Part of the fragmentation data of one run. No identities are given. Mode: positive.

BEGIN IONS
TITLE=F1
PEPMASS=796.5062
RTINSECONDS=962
86.0971 28
95.0863 1
123.1170 1
124.9998 2
139.0156 12
146.9816 37
162.9560 1
184.0733 50
185.0766 3
198.0889 100
222.0137 1
523.4722 11
545.4545 20
669.4464 18
728.5176 13
END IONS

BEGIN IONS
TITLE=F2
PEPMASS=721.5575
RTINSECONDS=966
86.0970 21
87.1003 3
124.9998 5
139.0157 9
184.0733 94
185.0766 14
186.0773 6
198.0889 100
199.0924 20
END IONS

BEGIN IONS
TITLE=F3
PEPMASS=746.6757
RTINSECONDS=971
86.0971 16
125.0000 2
139.0154 11
184.0733 59
185.0771 2
198.0889 100
384.3257 3
401.3519 1
END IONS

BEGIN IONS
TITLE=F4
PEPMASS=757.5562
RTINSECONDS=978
86.0971 11
87.1004 1
124.9999 5
146.9817 6
184.0733 100
185.0768 11
552.5021 2
574.4857 3
END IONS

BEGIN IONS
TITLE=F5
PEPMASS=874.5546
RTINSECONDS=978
81.0701 5
86.0969 46
107.0847 5
114.9667 4
118.1373 4
130.9723 4
139.0150 6
146.9818 84
198.0887 97
224.2863 4
225.1420 4
321.1541 4
351.8927 4
432.9637 4
601.5156 8
623.4978 100
747.4876 44
806.5619 30
END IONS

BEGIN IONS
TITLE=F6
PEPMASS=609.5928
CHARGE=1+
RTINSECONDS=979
307.3105 29
308.2945 100
309.2975 2
309.3261 28
310.3101 99
325.3210 29
327.3367 25
573.5729 1
591.5825 10
END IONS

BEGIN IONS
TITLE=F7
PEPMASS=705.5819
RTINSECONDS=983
86.0970 10
87.1005 1
104.1073 1
125.0000 5
184.0733 100
185.0769 15
186.0777 6
END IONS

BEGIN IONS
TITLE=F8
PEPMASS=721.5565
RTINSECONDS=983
86.0970 15
87.1006 1
92.1048 2
125.0001 4
139.0154 9
184.0732 100
185.0765 13
186.0777 1
198.0888 77
199.0922 13
END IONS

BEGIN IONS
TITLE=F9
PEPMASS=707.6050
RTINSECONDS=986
86.0970 8
87.1003 1
104.1072 1
125.0000 5
184.0733 100
185.0769 15
707.6055 13
END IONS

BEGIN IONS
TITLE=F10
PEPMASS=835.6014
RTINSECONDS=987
86.0970 15
124.9997 6
146.9818 7
184.0733 100
185.0767 15
186.0777 5
187.0809 1
END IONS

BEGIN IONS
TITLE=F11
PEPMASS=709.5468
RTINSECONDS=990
86.0972 12
87.1005 2
100.1126 1
125.0002 3
184.0733 100
185.0769 37
186.0777 34
187.0811 4
364.3568 1
381.3809 2
409.4161 1
585.2183 1
673.6566 2
END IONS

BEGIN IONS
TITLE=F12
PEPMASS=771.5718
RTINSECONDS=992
86.0970 10
87.1003 1
125.0002 6
146.9814 1
162.9556 3
184.0733 100
185.0769 12
198.0884 4
630.5510 3
END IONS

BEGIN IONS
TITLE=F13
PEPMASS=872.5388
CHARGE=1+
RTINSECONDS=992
86.0970 19
95.0859 4
103.0593 3
146.9816 56
157.0167 4
222.0142 7
416.4174 4
551.9651 4
599.5035 12
621.4852 100
745.4709 31
804.5449 19
861.8317 4
END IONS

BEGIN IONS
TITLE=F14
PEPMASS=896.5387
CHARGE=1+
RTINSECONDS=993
81.0706 3
85.9519 2
86.0971 26
95.0862 2
116.9684 19
146.9818 39
156.8494 1
187.9275 1
195.0363 19
276.9563 2
298.7049 2
623.5040 12
645.4848 100
760.4846 3
769.4779 39
828.5516 16
END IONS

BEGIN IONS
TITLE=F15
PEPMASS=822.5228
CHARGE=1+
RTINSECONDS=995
81.0706 4
83.0862 4
85.1019 1
86.0971 33
92.1108 2
95.0861 5
109.1015 3
121.1013 1
123.1171 1
139.0154 4
146.9816 100
164.9924 1
184.0733 12
198.0888 36
211.2044 1
439.2238 2
441.2390 1
549.4869 29
571.4691 71
695.4610 50
730.8979 1
754.5340 39
END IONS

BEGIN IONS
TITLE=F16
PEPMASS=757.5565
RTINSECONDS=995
86.0971 11
87.1004 1
125.0000 5
146.9817 8
184.0057 1
184.0733 100
185.0768 11
552.5057 2
574.4836 3
698.4786 1
END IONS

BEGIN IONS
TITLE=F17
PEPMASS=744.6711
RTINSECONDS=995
81.0705 4
83.0862 3
86.0970 10
95.0861 4
97.1017 3
105.0702 1
109.1016 2
111.1173 1
121.1015 2
123.1169 1
125.0001 5
135.1169 2
162.9558 1
184.0733 100
265.2522 2
308.2948 2
339.2899 2
384.3265 2
386.3414 3
603.5342 21
END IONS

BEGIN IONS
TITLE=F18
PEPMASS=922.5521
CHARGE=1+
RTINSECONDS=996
86.0971 26
95.0857 3
146.9817 60
164.9947 3
178.8220 3
215.2097 3
523.4742 4
545.4510 5
649.5177 6
669.4488 6
671.5006 100
768.5497 3
795.4971 30
854.5618 6
END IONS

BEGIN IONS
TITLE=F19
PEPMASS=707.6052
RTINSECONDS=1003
86.0970 8
124.9999 5
184.0732 100
185.0767 17
707.6056 14
END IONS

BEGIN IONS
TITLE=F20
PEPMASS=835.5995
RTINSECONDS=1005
86.0970 12
104.1073 1
124.9998 5
146.9817 10
184.0732 100
185.0768 15
186.0778 5
523.4728 1
545.4555 4
669.4433 3
728.5145 2
END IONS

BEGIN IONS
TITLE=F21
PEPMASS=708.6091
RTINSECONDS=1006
86.0970 9
87.1003 2
124.9999 6
184.0066 1
184.0732 100
185.0768 27
186.0777 13
708.6089 25
END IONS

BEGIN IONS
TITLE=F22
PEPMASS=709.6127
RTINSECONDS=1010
86.0971 12
87.1003 3
124.9999 6
127.0045 1
184.0733 100
185.0769 39
186.0778 35
187.0811 4
381.3844 1
709.6125 47
END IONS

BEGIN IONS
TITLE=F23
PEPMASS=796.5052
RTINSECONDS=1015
81.0705 2
83.0864 2
86.0971 31
95.0859 4
97.1015 1
109.1015 1
124.9996 5
139.0155 3
146.9817 53
162.9559 5
184.0734 100
198.0889 29
413.2067 1
441.2381 1
523.4722 18
545.4540 29
669.4454 25
728.5190 24
737.4490 1
END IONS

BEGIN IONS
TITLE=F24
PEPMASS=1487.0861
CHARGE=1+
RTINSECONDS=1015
78.9955 3
83.0865 4
86.0970 37
89.0872 3
97.1013 4
146.9816 100
181.0363 3
184.0735 23
198.0884 6
315.8878 4
333.2571 4
549.4883 18
550.4935 5
571.4700 43
572.4699 32
597.4811 6
695.4641 39
696.4622 22
754.5334 39
755.5327 29
END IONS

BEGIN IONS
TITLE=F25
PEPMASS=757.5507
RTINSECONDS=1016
81.0705 1
86.0971 16
92.1055 1
124.9995 6
146.9816 20
147.9851 1
148.9858 1
184.0733 100
185.0774 5
552.5003 5
573.4752 3
574.4832 10
698.4740 3
757.5497 1
END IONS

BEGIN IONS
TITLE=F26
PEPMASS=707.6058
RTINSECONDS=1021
86.0970 8
87.1004 1
104.1074 1
125.0000 5
184.0733 100
185.0768 15
707.6054 21
END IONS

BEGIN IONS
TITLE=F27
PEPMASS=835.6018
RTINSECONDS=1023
86.0971 11
104.1074 2
124.9997 6
146.9817 3
184.0732 100
185.0770 14
186.0780 1
207.9981 1
END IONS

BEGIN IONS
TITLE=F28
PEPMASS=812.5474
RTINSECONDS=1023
79.0549 2
81.0705 3
85.1020 2
86.0971 12
91.0548 3
93.0704 2
95.0861 3
105.0702 2
119.0856 2
120.9661 2
124.9999 4
146.9819 4
164.0083 2
184.0733 100
185.0768 6
186.0774 2
198.0889 6
341.3047 11
571.4695 3
627.5337 7
671.5020 4
695.4622 2
END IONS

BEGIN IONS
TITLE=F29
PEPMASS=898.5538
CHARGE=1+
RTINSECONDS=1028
82.0216 2
86.0970 26
92.1112 4
95.0862 2
146.9818 53
184.0730 3
339.2876 3
411.2166 2
489.2405 3
625.5201 12
647.5004 100
729.8839 2
771.4943 29
830.5611 12
END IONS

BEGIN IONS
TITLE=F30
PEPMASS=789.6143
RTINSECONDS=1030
81.0706 3
83.0860 1
86.0972 10
87.1003 3
93.0704 1
95.0860 4
98.9848 1
109.1017 2
120.9662 1
121.1013 2
124.9999 6
184.0733 100
185.0768 24
186.0778 12
187.0805 1
198.0879 3
265.2534 1
384.3245 1
603.5342 4
604.5389 9
648.5034 3
649.5226 4
END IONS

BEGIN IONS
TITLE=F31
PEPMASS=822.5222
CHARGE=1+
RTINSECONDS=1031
81.0705 4
83.0861 4
85.1016 1
86.0971 32
92.1113 1
95.0859 4
97.1017 2
109.1015 2
121.1016 2
123.1170 1
146.9817 100
184.0734 12
198.0883 10
239.2370 3
439.2215 3
441.2368 4
549.4872 28
571.4691 78
623.5040 2
695.4613 50
754.5356 40
754.6726 2
END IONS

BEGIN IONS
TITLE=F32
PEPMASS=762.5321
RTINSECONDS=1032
86.0970 9
87.1005 2
95.0862 1
124.9999 5
184.0733 100
184.1402 1
185.0769 24
186.0778 10
198.0888 1
577.5189 6
END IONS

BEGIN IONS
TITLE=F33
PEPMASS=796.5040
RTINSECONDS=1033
81.0707 1
86.0971 23
95.0860 3
109.1015 1
125.0000 5
139.0150 1
146.9816 37
162.9556 6
184.0733 100
198.0889 17
523.4708 10
545.4535 16
613.5135 3
669.4470 15
728.5179 11
END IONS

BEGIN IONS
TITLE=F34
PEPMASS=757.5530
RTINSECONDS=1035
86.0971 15
92.1118 1
95.0859 2
125.0002 5
146.9817 26
147.9850 3
148.9859 2
184.0733 100
185.0763 4
551.4990 1
552.5041 6
573.4792 3
574.4845 10
698.4802 4
757.5503 3
END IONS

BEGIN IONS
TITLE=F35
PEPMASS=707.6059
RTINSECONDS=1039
86.0971 9
87.1003 2
125.0000 5
184.0733 100
185.0769 15
707.6060 31
END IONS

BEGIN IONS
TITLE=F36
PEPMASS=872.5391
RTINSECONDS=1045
79.0543 3
83.0862 3
86.0971 27
120.9668 3
146.9818 49
157.1650 3
175.0741 3
184.0738 4
222.0131 6
313.2710 4
339.3002 3
489.2372 3
599.4991 11
603.5369 4
621.4851 100
695.4560 3
745.4760 41
748.2446 3
751.3242 3
790.7688 3
804.5475 18
END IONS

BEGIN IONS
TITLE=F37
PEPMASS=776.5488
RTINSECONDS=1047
86.0970 12
87.1003 3
95.0860 1
102.0555 1
113.0001 1
139.0154 14
140.0185 2
184.0731 5
198.0888 100
199.0923 31
200.0935 11
577.5189 4
END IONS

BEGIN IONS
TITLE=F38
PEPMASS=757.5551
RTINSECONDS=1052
86.0971 18
92.1043 2
95.0858 1
125.0002 6
146.9817 32
147.9849 3
184.0733 100
551.5009 1
552.5057 10
573.4790 1
574.4857 14
698.4731 5
END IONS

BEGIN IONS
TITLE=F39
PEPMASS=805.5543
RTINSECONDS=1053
81.0709 5
86.0973 29
91.0546 3
95.0861 4
105.0704 3
109.1015 3
116.9677 3
134.9817 5
146.9817 70
184.0731 15
195.0364 3
206.0188 5
313.2719 4
328.9453 3
574.4896 3
575.4963 9
582.0632 3
600.5059 11
621.4844 15
622.4883 100
667.6240 3
746.4810 15
END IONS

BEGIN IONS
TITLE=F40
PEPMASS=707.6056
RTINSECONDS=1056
86.0971 9
87.1003 1
104.1074 1
125.0001 5
184.0733 100
185.0769 16
707.6058 76
END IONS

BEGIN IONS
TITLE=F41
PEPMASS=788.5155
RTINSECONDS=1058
86.0971 10
87.1002 2
98.9847 1
120.9663 3
124.9999 5
164.0077 2
184.0733 100
185.0769 17
186.0779 7
198.0889 4
603.5334 2
647.5010 4
END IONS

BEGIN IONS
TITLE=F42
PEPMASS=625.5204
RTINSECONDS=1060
307.3106 35
308.2946 100
325.3211 36
589.5663 16
END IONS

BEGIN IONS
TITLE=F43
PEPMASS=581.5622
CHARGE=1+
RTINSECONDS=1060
147.1767 1
227.1453 1
281.2948 30
282.2789 100
299.3052 29
307.3106 28
308.2945 97
325.3214 31
414.8574 1
545.5400 2
551.1594 1
563.5533 8
END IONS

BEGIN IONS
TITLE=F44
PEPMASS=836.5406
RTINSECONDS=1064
86.0970 14
125.0000 6
146.9818 14
184.0733 100
185.0769 8
186.0777 2
563.4962 3
585.4827 6
653.5371 2
709.4835 4
768.5594 4
END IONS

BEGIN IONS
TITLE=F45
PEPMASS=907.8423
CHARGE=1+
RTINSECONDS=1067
81.0705 2
105.9803 2
140.0944 1
146.9822 2
296.0759 2
307.3100 45
308.2943 100
325.3212 41
343.0702 2
544.4014 2
573.5848 2
589.5657 32
600.2856 2
630.5505 3
718.1286 2
END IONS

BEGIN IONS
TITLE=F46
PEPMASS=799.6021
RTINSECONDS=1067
81.8680 1
86.0970 19
87.1004 2
91.0549 1
95.0863 1
109.1016 1
125.0002 6
139.0157 11
162.9548 6
164.9521 2
166.1262 1
168.8983 1
172.8246 1
184.0733 100
185.0769 9
198.0889 81
199.0925 11
313.2766 2
599.5005 6
600.5040 2
660.2960 2
709.3808 2
END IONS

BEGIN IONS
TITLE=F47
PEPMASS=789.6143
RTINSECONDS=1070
86.0971 10
87.1004 2
120.9662 9
125.0000 6
146.9825 1
164.0081 7
184.0733 100
185.0767 22
186.0779 10
198.0892 8
340.2927 2
604.5375 1
626.5237 3
648.5043 16
746.4804 2
END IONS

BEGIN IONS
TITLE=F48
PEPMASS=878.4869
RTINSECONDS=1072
86.0970 12
124.9378 3
146.9818 35
167.9797 14
185.9900 5
198.0886 6
275.9999 3
441.2393 5
463.2192 15
485.2063 5
506.2598 4
511.2258 3
528.2448 11
539.4832 3
543.9667 3
605.5389 4
626.5140 4
627.5244 20
751.5217 18
780.8934 3
810.4941 100
810.6188 4
END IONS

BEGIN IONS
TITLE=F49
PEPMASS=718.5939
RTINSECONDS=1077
81.0704 3
83.0862 3
85.1016 1
86.0970 8
95.0861 3
97.1018 2
109.1015 1
121.1012 1
124.9999 5
135.1165 1
184.0733 100
185.0769 12
265.2528 1
577.5161 17
END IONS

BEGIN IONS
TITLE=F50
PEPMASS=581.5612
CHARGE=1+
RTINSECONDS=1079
92.1037 1
117.8543 1
281.2948 28
282.2787 100
299.3055 28
307.3109 23
308.2946 97
308.3241 1
325.3209 28
441.4564 1
539.3634 1
563.5544 13
END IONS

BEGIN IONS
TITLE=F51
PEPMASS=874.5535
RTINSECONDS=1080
81.0704 2
83.9562 1
86.0970 29
93.0703 2
95.0861 2
105.0591 1
109.1013 2
114.9862 1
146.9817 80
184.0726 2
198.0888 6
273.9365 1
339.2876 2
601.5179 24
623.5004 100
747.4921 40
806.5657 32
END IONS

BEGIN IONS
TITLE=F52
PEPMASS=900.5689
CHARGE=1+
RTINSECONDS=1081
86.0971 36
93.0702 5
112.1372 3
146.9818 88
184.0726 5
491.2545 5
627.5346 21
649.5170 100
773.5071 48
832.5825 25
END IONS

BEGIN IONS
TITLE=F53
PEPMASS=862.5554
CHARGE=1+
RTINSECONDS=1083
81.0704 1
86.0971 24
95.0854 1
96.9450 1
107.0863 1
121.1015 2
124.9997 6
146.9817 51
184.0733 100
185.0770 12
186.0772 3
469.3479 2
518.2517 1
589.5197 9
611.4987 34
614.8692 2
735.4919 23
794.5681 14
END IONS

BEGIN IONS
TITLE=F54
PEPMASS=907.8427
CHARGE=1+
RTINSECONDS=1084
101.0602 1
146.9819 2
212.9834 1
307.3107 41
308.2946 100
325.3209 44
412.7797 1
589.5664 29
625.0898 2
630.5661 2
640.3740 1
781.8409 1
END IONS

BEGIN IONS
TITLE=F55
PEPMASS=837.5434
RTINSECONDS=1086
86.0970 17
87.1003 2
124.9997 6
146.9816 28
153.1933 1
184.0733 100
185.0769 14
186.0776 2
207.9979 4
457.2477 1
563.4999 1
564.5074 7
585.4892 1
586.4887 16
654.5494 2
709.4711 2
710.4819 10
769.5580 10
END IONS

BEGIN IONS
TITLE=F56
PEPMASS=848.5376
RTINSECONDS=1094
79.9349 3
81.0708 4
86.0970 36
92.1048 7
95.0862 3
134.9815 3
146.9817 88
184.0734 52
198.0894 27
236.0284 4
286.8393 3
575.5014 21
597.4851 100
721.4769 50
780.5502 32
END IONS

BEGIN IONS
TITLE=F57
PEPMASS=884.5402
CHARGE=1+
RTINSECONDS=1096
86.0968 2
95.0860 4
103.9202 2
124.0367 4
134.9817 52
146.9812 4
184.0724 2
236.0291 100
649.5246 2
671.5026 16
701.5432 8
END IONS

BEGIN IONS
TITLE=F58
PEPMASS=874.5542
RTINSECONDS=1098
81.0706 3
86.0970 29
95.0860 3
146.9816 79
184.0735 8
198.0894 4
217.2445 2
226.2815 3
601.5187 25
623.5002 100
747.4919 45
755.5351 3
762.7444 2
806.5658 24
END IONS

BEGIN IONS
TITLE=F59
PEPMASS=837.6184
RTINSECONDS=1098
86.0971 14
87.1003 4
124.9998 6
146.9817 17
184.0733 100
185.0770 18
564.5051 4
586.4872 10
654.5405 1
710.4816 7
769.5512 7
END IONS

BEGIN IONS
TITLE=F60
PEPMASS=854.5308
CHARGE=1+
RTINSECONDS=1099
79.0548 2
81.0706 3
83.0860 1
86.0971 1
91.0546 2
93.0704 1
95.0861 5
102.0555 10
107.0859 1
117.0707 1
119.0854 2
131.0854 2
133.1012 1
134.9818 52
146.9816 1
198.0885 2
206.0189 100
624.5079 13
628.0120 1
649.5152 1
671.5011 18
786.4986 13
END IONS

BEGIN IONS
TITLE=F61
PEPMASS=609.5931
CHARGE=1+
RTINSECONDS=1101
307.3104 29
308.2944 91
309.3260 30
310.3100 100
325.3207 31
327.3364 27
591.5817 13
END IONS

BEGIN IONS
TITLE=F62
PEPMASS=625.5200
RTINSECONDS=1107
307.3105 35
308.2945 100
325.3210 38
589.5662 16
END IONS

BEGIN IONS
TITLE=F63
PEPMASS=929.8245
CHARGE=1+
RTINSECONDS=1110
146.9821 2
184.0728 10
196.1103 1
218.2082 1
222.0993 1
416.7790 2
629.5587 76
768.8173 1
820.7878 1
929.8240 100
END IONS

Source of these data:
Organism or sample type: Homo sapiens
Acquired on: Exactive (Thermo Scientific)
Strain: HepG2
Treatment: untreated control
Material: hepatoma cells
Extract: chloroform/methanol
Study: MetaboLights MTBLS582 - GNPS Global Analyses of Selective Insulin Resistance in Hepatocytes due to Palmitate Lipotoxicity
